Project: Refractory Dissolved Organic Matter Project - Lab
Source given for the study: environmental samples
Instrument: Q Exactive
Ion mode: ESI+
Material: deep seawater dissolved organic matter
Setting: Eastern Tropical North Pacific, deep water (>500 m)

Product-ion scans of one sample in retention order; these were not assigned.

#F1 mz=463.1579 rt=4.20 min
vs (over 50%): [463.1610]
s (15 to 50%): [445.1443]
m (4 to 15%): [329.1372 339.1200 357.1326 371.1068 417.1565 427.1382 431.1401]
w (up to 4%): [57.9195 83.0609 134.0119 157.1800 173.8866 185.8053 231.0985 249.1639 371.1493]

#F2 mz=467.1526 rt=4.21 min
vs (over 50%): [467.1479]
s (15 to 50%): [449.1425]
m (4 to 15%): [71.9788 74.9076 106.9510 119.9246 142.1807 239.1432 269.1121 319.0833 346.0645 348.6649 371.1135 375.1449 389.1227 435.1313]

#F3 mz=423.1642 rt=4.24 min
vs (over 50%): [285.1105 299.1271 345.1369 359.1175 363.1480 379.1375 391.1501 405.1571]
s (15 to 50%): [64.9429 253.1201 271.0951 301.1012 340.1661 359.1525 362.7963 368.8627 377.1692 387.1443]

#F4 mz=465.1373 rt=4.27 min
vs (over 50%): [465.1412]
s (15 to 50%): [447.1722]
m (4 to 15%): [64.9419 69.0950 111.9638 134.8380 136.1275 141.9153 191.0705 297.0402 297.1520 327.1252 341.1031 347.9598 361.1288 369.1375 419.1811]

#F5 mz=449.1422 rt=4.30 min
vs (over 50%): [371.1154 405.1530 431.1352 431.1806]
s (15 to 50%): [130.9709 141.8994 157.9910 211.1111 252.3186 255.9994 269.1184 311.1301 329.1399 339.4221 353.1385 361.1235 410.1989 417.1690]

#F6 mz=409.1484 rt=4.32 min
vs (over 50%): [409.1442]
s (15 to 50%): [377.1311 391.1443]
m (4 to 15%): [193.0828 215.1054 257.1134 271.0941 285.1115 299.1263 303.1224 313.1057 317.1013 317.1355 331.1175 345.1320 349.1275 359.1163 363.1450]

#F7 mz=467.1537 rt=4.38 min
vs (over 50%): [467.1471]
m (4 to 15%): [70.0694 70.9202 80.9342 105.0683 118.0957 152.9027 163.0987 181.1286 190.8807 198.2385 327.1224 343.1200 435.1357 435.1846]

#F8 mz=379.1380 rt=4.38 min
vs (over 50%): [379.1330]
s (15 to 50%): [361.1230]
m (4 to 15%): [227.1060 241.1198 245.1156 255.1009 273.1118 291.1241 301.1089 315.1198 319.1210 329.1033 333.1365 343.1169 343.1557 347.1175 347.1565 361.1676]

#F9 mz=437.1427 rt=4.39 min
vs (over 50%): [313.1060 317.1017 359.1114 405.1655 419.1339]
s (15 to 50%): [92.0424 217.0844 243.1003 267.0995 285.1127 297.1125 355.3378 373.1291 377.1235 393.1143 393.1568 401.1224 405.1167]

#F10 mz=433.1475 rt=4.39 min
vs (over 50%): [433.1442]
m (4 to 15%): [98.9835 161.0957 281.1161 309.1104 309.1468 327.0863 327.1246 345.1353 369.1347 373.1278 387.1443 401.1267 415.1814]
w (up to 4%): [127.8712 271.1324 327.1598 419.1381]

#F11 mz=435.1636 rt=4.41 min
vs (over 50%): [241.0856 311.0919 329.1382 355.1478 357.0960 357.1338 371.1530 373.1653 375.1071 375.1481 389.1658 417.1185 417.1608]
s (15 to 50%): [265.1585 293.1165 329.1023 339.1227 403.1465]

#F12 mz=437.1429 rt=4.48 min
vs (over 50%): [229.0843 285.1111 327.1647 331.1183 341.1418 359.1151 359.1544 375.1400 377.1267 405.1650 419.1368 419.1788]
s (15 to 50%): [79.8954 241.1206 255.0990 269.1165 289.1039 363.1056]

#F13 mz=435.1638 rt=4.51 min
vs (over 50%): [435.1662]
m (4 to 15%): [283.1324 285.1083 287.1264 311.1311 329.1038 329.1380 339.1256 343.1541 357.1346 371.1506 375.1074 375.1474 391.1783 403.1415 403.1850 417.1132 417.1570]

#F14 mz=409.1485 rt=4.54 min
vs (over 50%): [409.1443]
s (15 to 50%): [331.1110 391.1395]
m (4 to 15%): [163.0752 243.0987 259.1332 271.0952 299.1232 303.1218 313.1070 317.1389 327.1238 345.1336 347.1471 349.1306 363.1450 377.1302 377.1688]

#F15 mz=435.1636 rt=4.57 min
vs (over 50%): [435.1675]
m (4 to 15%): [63.0401 253.1232 269.1177 283.1324 297.1135 311.1296 329.1420 339.1248 342.2276 357.0956 357.1362 375.1507 389.1629 391.1382 403.1459 417.1179 417.1624]

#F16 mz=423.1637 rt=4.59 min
vs (over 50%): [423.1677]
s (15 to 50%): [391.1465 405.1597]
m (4 to 15%): [109.1313 134.0455 199.1129 227.2801 281.1179 299.1283 303.1255 327.1251 341.1356 345.1364 349.1371 359.1130 359.1521 363.1471 377.1649]

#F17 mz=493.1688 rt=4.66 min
vs (over 50%): [493.1682]
m (4 to 15%): [67.9281 141.1180 159.1621 211.9590 232.9885 297.9138 310.3682 385.9373 415.1816 424.0842 447.1689 475.1675]
w (up to 4%): [53.9977]

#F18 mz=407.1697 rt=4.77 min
vs (over 50%): [407.1727]
s (15 to 50%): [315.1214 329.1376]
m (4 to 15%): [227.1045 283.1310 287.1268 301.1065 301.1418 343.1535 345.1288 347.1119 347.1515 361.1288 361.1639 363.1418 375.1515 389.1223 389.1670]

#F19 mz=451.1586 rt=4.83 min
vs (over 50%): [451.1535]
m (4 to 15%): [139.0390 271.1331 285.1102 311.1290 327.1208 341.1768 345.1328 355.1182 369.1364 373.1314 377.1289 387.1475 391.1382 407.1677 419.1403 433.1435]
w (up to 4%): [381.1992]

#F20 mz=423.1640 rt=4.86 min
vs (over 50%): [423.1665]
s (15 to 50%): [405.1584]
m (4 to 15%): [205.0872 255.1393 285.1138 299.0942 299.1289 313.1073 317.1395 327.1240 331.1500 341.1407 345.1347 359.1519 361.1646 378.1942 379.1363 391.1494]

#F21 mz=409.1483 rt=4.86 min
vs (over 50%): [409.1424]
s (15 to 50%): [331.1180]
m (4 to 15%): [243.0997 271.0951 275.0892 285.1107 299.1273 303.1210 313.1062 317.1395 331.1535 335.1120 345.1352 349.1319 363.1448 373.1297 377.1696 391.1378]

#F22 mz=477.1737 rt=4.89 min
vs (over 50%): [477.1780]
m (4 to 15%): [80.0749 100.9990 103.1210 157.1438 182.8405 236.9962 265.9954 322.2624 359.3004 399.1507 427.1390 433.1797 445.1502 459.1664]
w (up to 4%): [234.1457 255.1046]

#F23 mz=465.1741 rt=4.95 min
vs (over 50%): [465.1785]
m (4 to 15%): [175.0732 217.0551 275.1256 306.3341 309.1126 313.1450 323.1284 329.1393 341.1389 343.1228 345.0976 369.1335 405.1625 415.1480 421.1467 433.1586 447.1715]

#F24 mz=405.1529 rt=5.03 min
vs (over 50%): [405.1496]
m (4 to 15%): [257.1548 267.1003 281.1176 285.1125 299.1276 313.1084 327.1227 327.1584 331.1168 341.1400 345.1360 345.1727 359.1489 359.1859 373.1351 387.1409 387.1847]

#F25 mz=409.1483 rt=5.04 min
vs (over 50%): [409.1424]
s (15 to 50%): [303.1231]
m (4 to 15%): [163.0742 257.1169 259.1329 271.0961 285.1116 289.1043 313.1057 317.1389 331.1183 331.1557 332.1544 345.1333 347.1465 349.1302 363.1471 391.1381]

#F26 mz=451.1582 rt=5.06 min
vs (over 50%): [451.1521]
m (4 to 15%): [269.1146 287.1253 299.1270 309.1096 327.1213 331.1154 359.1491 373.1286 407.1686 419.1349 433.1484]
w (up to 4%): [227.0465 230.1234 277.1384 281.0849 343.1521 345.1309]

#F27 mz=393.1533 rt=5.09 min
vs (over 50%): [393.1491]
s (15 to 50%): [375.1388]
m (4 to 15%): [255.1009 269.1171 273.1126 283.1325 287.1279 301.1453 305.1378 315.1227 315.1587 319.1557 329.1382 333.1376 347.1491 357.1339 357.1695 375.1799]

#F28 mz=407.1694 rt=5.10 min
vs (over 50%): [407.1711]
s (15 to 50%): [329.1378 389.1599]
m (4 to 15%): [259.0960 269.1172 273.1119 283.1342 301.1077 301.1438 315.1249 333.1353 343.1558 347.1515 357.1320 361.1302 363.1394 375.1075 375.1509]

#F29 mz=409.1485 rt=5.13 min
vs (over 50%): [243.1024 257.1159 285.1138 303.1236 313.1092 331.1194 331.1555 345.1390 349.1392 377.1237 391.1397]
s (15 to 50%): [193.0854 199.1113 271.0960 285.1480 289.1050 299.0947 341.1392]

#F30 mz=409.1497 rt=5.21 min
vs (over 50%): [255.1371 257.1157 275.0905 285.1117 285.1488 289.1072 299.1277 305.1368 313.1057 317.1383 331.1179 345.1345 349.1301 365.1595 391.1385 391.1776]
s (15 to 50%): [231.1003 377.1733]
